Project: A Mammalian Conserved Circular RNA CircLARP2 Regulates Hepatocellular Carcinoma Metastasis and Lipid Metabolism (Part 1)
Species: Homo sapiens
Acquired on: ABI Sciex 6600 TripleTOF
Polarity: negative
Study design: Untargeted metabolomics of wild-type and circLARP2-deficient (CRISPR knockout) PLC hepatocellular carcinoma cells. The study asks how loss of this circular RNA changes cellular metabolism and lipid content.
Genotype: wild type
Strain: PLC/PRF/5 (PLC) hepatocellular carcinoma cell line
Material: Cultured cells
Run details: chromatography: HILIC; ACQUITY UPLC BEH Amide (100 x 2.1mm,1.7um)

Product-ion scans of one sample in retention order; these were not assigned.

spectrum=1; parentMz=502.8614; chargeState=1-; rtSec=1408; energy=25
peak	m/e	Rel. Int.
1	304.9149	100
2	174.9561	50
3	434.8787	9
4	215.9714	6
5	278.9182	4
6	90.1225	4
7	77.9276	4
8	142.1184	4
9	231.9863	4

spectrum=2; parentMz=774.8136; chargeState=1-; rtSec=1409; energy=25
peak	m/e	Rel. Int.
1	434.8743	100
2	304.9159	85
3	112.9848	40
4	502.8653	27
5	537.9435	23
6	731.1318	21
7	174.9554	21
8	531.9284	20
9	634.9114	19
10	698.1964	19
11	279.1340	18
12	214.8428	17

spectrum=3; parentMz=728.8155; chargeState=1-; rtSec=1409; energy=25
peak	m/e	Rel. Int.
1	304.9149	100
2	174.9561	60
3	112.9850	58
4	129.9743	30
5	388.8845	28
6	336.2418	26
7	424.9957	25

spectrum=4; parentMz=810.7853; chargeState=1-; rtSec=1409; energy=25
peak	m/e	Rel. Int.
1	538.8350	100
2	112.9851	90
3	453.0819	36
4	100.9532	35

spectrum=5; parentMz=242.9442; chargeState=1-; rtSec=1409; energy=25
peak	m/e	Rel. Int.
1	174.9559	100
2	146.9608	27
3	148.9561	2
4	189.0084	1

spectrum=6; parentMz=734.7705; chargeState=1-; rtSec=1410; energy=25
peak	m/e	Rel. Int.
1	112.9854	100
2	304.9175	57
3	530.5316	51
4	174.9563	49
5	661.7380	45
6	106.0783	43
7	159.8929	43

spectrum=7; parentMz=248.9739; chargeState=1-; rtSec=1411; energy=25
peak	m/e	Rel. Int.
1	248.9740	100
2	112.9849	75
3	180.9126	32
4	198.9246	3
5	215.1006	2
6	180.9727	2
7	152.9165	1
8	136.9318	1
9	136.9090	1
10	220.9110	1
11	154.9728	1
12	112.9065	1
13	174.9553	1

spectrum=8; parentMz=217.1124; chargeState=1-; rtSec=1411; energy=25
peak	m/e	Rel. Int.
1	175.0652	100
2	159.8599	31
3	146.9611	28
4	148.9586	25
5	96.9592	19
6	217.1118	19
7	127.8697	19
8	133.0176	12
9	170.8828	11
10	87.0078	8
11	177.0877	6
12	192.0630	5
13	154.8976	5
14	80.0072	5

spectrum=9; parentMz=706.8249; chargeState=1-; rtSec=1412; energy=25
peak	m/e	Rel. Int.
1	304.9144	100
2	434.8751	77
3	214.1306	27
4	174.9559	21
5	502.8620	16
6	112.9851	16
7	99.0184	10
8	677.7927	10
9	494.4733	9
10	621.7335	9
11	263.8977	9

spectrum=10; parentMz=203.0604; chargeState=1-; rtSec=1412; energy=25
peak	m/e	Rel. Int.
1	161.0130	100
2	203.0605	24
3	118.9655	12
4	114.9378	6
5	158.9974	4
6	156.9993	3
7	175.0660	3
8	201.0448	2
9	146.9607	2
10	124.8749	1
11	115.9201	1
12	116.9289	1
13	126.9058	1

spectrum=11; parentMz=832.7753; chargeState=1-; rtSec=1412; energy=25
peak	m/e	Rel. Int.
1	215.3517	100
2	265.5298	61
3	281.0063	55
4	215.3709	55
5	255.5707	54
6	104.5546	51
7	306.9148	51
8	290.5392	51
9	261.3128	51

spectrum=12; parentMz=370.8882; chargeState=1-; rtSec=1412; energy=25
peak	m/e	Rel. Int.
1	166.9245	100
2	174.9562	46
3	234.9129	27
4	234.9401	16
5	169.0019	15
6	300.1257	14

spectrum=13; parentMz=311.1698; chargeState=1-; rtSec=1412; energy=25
peak	m/e	Rel. Int.
1	174.9559	100
2	146.9608	9
3	282.8791	6
4	311.1702	5
5	242.9440	3
6	136.9096	1

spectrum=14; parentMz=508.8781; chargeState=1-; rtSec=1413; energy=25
peak	m/e	Rel. Int.
1	304.9153	100
2	174.9560	46
3	310.8741	4
4	372.9050	2
5	372.8463	2
6	202.9924	2

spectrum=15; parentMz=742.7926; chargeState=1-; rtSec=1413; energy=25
peak	m/e	Rel. Int.
1	538.8365	100
2	112.9850	74
3	301.9044	52
4	408.8745	35
5	353.4150	33
6	159.0332	32
7	617.3345	30

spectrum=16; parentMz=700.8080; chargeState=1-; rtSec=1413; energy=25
peak	m/e	Rel. Int.
1	304.9175	100
2	434.8773	58
3	213.8594	54
4	112.9849	50
5	174.9561	41
6	564.8336	31
7	216.9439	20
8	361.8752	18
9	102.9557	17
10	201.9866	16

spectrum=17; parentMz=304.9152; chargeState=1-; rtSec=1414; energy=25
peak	m/e	Rel. Int.
1	174.9559	100
2	146.9607	16
3	304.9153	4
4	248.9245	2
5	276.9200	1

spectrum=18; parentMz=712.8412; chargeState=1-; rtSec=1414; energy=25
peak	m/e	Rel. Int.
1	304.9153	100
2	174.9563	28
3	372.9045	17
4	112.9850	16
5	440.8314	12
6	214.2668	9

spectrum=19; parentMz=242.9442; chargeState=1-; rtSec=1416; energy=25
peak	m/e	Rel. Int.
1	174.9559	100
2	146.9608	27
3	148.9562	2

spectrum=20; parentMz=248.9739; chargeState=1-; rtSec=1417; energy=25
peak	m/e	Rel. Int.
1	248.9740	100
2	112.9849	72
3	180.9126	30
4	180.9235	8
5	180.9734	3
6	198.9239	3
7	152.9176	1
8	154.9735	1
9	136.9095	1
10	220.9086	1

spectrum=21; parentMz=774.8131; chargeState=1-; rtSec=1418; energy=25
peak	m/e	Rel. Int.
1	304.9161	100
2	434.8716	89
3	112.9855	46
4	572.7486	18
5	268.7364	18
6	681.5453	18
7	256.2167	17
8	351.2021	17
9	103.9177	17
10	236.9994	17

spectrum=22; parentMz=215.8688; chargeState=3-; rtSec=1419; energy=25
peak	m/e	Rel. Int.
1	157.8628	100
2	125.8727	95
3	287.8056	6
4	100.8667	6
5	236.1257	6
6	75.9052	6
7	98.0019	6
8	265.3864	5
9	374.8566	5
10	121.5870	5

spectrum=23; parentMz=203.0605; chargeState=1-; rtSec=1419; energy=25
peak	m/e	Rel. Int.
1	161.0129	100
2	203.0605	21
3	118.9655	9
4	114.9380	7
5	158.9975	4
6	156.9988	3
7	146.9608	3
8	201.0454	2
9	184.9501	2
10	175.0652	1
11	124.1297	1
12	115.9209	1
13	189.0091	1
14	75.0367	1

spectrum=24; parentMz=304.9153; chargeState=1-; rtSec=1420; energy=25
peak	m/e	Rel. Int.
1	174.9560	100
2	146.9608	17
3	304.9148	3
4	248.9243	1
5	276.9186	1

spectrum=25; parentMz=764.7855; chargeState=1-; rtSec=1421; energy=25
peak	m/e	Rel. Int.
1	112.9850	100
2	278.9171	86
3	294.8886	62
4	304.9152	58
5	120.0084	52
6	454.8663	49
7	274.1408	47
8	319.8892	46
9	581.2282	46
10	287.3503	45
11	365.8597	44
12	195.1083	41

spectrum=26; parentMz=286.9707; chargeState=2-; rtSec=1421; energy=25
peak	m/e	Rel. Int.
1	218.9825	100
2	218.9589	15
3	218.9512	14
4	156.8951	13
5	216.0395	13
6	169.0094	12
7	151.9429	11
8	281.4515	10
9	222.6400	10
10	83.1848	9

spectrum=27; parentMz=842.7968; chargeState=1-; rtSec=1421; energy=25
peak	m/e	Rel. Int.
1	434.8763	100
2	304.9165	67
3	112.9854	46
4	540.4637	40
5	774.4158	35
6	223.8897	31
7	197.2465	30

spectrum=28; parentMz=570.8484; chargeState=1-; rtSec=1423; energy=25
peak	m/e	Rel. Int.
1	304.9149	100
2	174.9562	34
3	434.8754	30
4	214.0187	9
5	366.8969	5
6	408.0908	5
7	288.9365	5
8	292.0505	4
9	275.1853	4

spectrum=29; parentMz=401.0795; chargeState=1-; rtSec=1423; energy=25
peak	m/e	Rel. Int.
1	112.9848	100
2	331.1118	77
3	357.0885	77
4	313.1002	52
5	264.8749	36
6	333.0035	34
7	248.9056	31
8	217.9664	27
9	264.9366	25
10	174.9559	25
11	78.0707	20
12	164.8038	20

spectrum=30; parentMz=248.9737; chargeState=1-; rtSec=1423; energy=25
peak	m/e	Rel. Int.
1	248.9740	100
2	112.9849	91
3	180.9094	33
4	180.9236	9
5	198.9238	3
6	136.9316	2
7	136.9094	2
8	180.9726	2
9	152.9175	1
10	216.9396	1

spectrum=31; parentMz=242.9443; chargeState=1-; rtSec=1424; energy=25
peak	m/e	Rel. Int.
1	174.9559	100
2	146.9608	27
3	148.9564	1

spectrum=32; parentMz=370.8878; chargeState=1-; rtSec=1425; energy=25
peak	m/e	Rel. Int.
1	166.9240	100
2	174.9561	56
3	234.9121	32
4	215.9619	27
5	302.8997	18
6	176.9524	14

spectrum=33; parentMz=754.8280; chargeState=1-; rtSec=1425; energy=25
peak	m/e	Rel. Int.
1	278.9158	100
2	112.9848	76
3	414.8932	75
4	346.9031	45
5	174.9565	37
6	390.1442	32

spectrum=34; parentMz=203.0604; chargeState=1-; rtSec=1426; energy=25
peak	m/e	Rel. Int.
1	161.0130	100
2	203.0603	22
3	118.9657	11
4	114.9381	7
5	158.9969	5
6	156.9988	5
7	146.9612	2
8	201.0444	2
9	175.0658	2
10	166.1977	1

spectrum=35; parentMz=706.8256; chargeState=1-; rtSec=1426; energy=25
peak	m/e	Rel. Int.
1	434.8737	100
2	304.9146	95
3	174.9562	27
4	217.0439	16
5	112.9851	14
6	502.8558	13
7	521.2222	10
8	119.8943	10
9	558.9644	10
10	87.9281	9
11	101.1246	8

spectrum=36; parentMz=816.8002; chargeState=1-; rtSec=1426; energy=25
peak	m/e	Rel. Int.
1	214.9479	100
2	408.8731	98
3	112.9850	83
4	685.8477	50
5	715.6199	46
6	105.9514	45

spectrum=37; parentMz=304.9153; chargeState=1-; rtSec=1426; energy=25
peak	m/e	Rel. Int.
1	174.9559	100
2	146.9608	17
3	304.9156	4
4	248.9247	1
5	276.9205	1

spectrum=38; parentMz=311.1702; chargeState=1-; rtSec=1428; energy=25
peak	m/e	Rel. Int.
1	174.9560	100
2	146.9609	10
3	282.8796	6
4	311.1696	5
5	242.9439	4
6	136.9091	1
7	223.0399	1

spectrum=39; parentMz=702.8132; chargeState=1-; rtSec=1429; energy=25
peak	m/e	Rel. Int.
1	304.9158	100
2	294.8866	94
3	112.9849	76
4	278.9157	67
5	174.9571	50
6	430.8735	42
7	346.9037	34
8	143.9979	31
9	464.5359	31
10	266.7413	28

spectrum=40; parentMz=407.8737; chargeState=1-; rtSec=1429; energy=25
peak	m/e	Rel. Int.
1	216.1378	100
2	174.9554	68
3	170.8447	45
4	247.9135	45
5	158.1693	44

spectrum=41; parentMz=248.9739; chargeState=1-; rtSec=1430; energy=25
peak	m/e	Rel. Int.
1	248.9740	100
2	112.9849	86
3	180.9124	29
4	180.9236	9
5	180.9731	2
6	198.9231	2
7	136.9100	2
8	220.9105	2
9	152.9172	1
10	154.9729	1
11	215.9101	1
12	136.9318	1

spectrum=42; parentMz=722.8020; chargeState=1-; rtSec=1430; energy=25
peak	m/e	Rel. Int.
1	304.9167	100
2	112.9851	55
3	450.8583	55
4	174.9559	40
5	382.8774	39
6	264.8412	21
7	574.8591	21
8	261.9982	20
9	663.7769	19
10	297.7623	18

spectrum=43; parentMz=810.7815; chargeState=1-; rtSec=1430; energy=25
peak	m/e	Rel. Int.
1	538.8345	100
2	112.9849	92
3	274.6806	58
4	75.7408	56
5	468.3301	55
6	114.5230	51
7	121.8275	50

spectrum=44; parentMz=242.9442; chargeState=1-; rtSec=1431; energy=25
peak	m/e	Rel. Int.
1	174.9559	100
2	146.9608	27
3	148.9560	1

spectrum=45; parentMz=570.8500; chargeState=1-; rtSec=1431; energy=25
peak	m/e	Rel. Int.
1	304.9151	100
2	434.8743	39
3	174.9561	33
4	216.0486	7
5	288.9394	5

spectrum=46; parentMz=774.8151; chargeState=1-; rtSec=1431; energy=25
peak	m/e	Rel. Int.
1	434.8725	100
2	304.9159	78
3	112.9849	47
4	213.8480	33
5	213.8240	29
6	502.8666	24
7	185.9082	19
8	565.1716	19
9	686.0147	19
10	75.0388	16

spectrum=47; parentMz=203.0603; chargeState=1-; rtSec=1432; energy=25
peak	m/e	Rel. Int.
1	161.0129	100
2	203.0601	22
3	118.9656	10
4	114.9379	6
5	158.9972	4
6	156.9987	4
7	201.0446	3
8	175.0653	2
9	146.9608	1
10	156.9561	1
11	116.9275	1
12	115.9199	1

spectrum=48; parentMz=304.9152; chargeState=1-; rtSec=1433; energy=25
peak	m/e	Rel. Int.
1	174.9559	100
2	146.9608	17
3	304.9147	3
4	248.9239	1
5	276.9203	1

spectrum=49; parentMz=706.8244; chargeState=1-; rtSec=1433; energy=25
peak	m/e	Rel. Int.
1	304.9149	100
2	434.8738	87
3	112.9850	26
4	174.9556	25
5	502.8580	17
6	173.8760	11
7	288.9355	10
8	128.0931	9

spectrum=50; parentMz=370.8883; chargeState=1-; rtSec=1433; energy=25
peak	m/e	Rel. Int.
1	166.9238	100
2	174.9557	73
3	234.9146	22
4	313.8095	14
5	160.9636	14
6	261.0174	14

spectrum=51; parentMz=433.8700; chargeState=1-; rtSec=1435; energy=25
peak	m/e	Rel. Int.
1	174.9554	100
2	146.9610	21
3	77.8337	21
4	217.9770	19
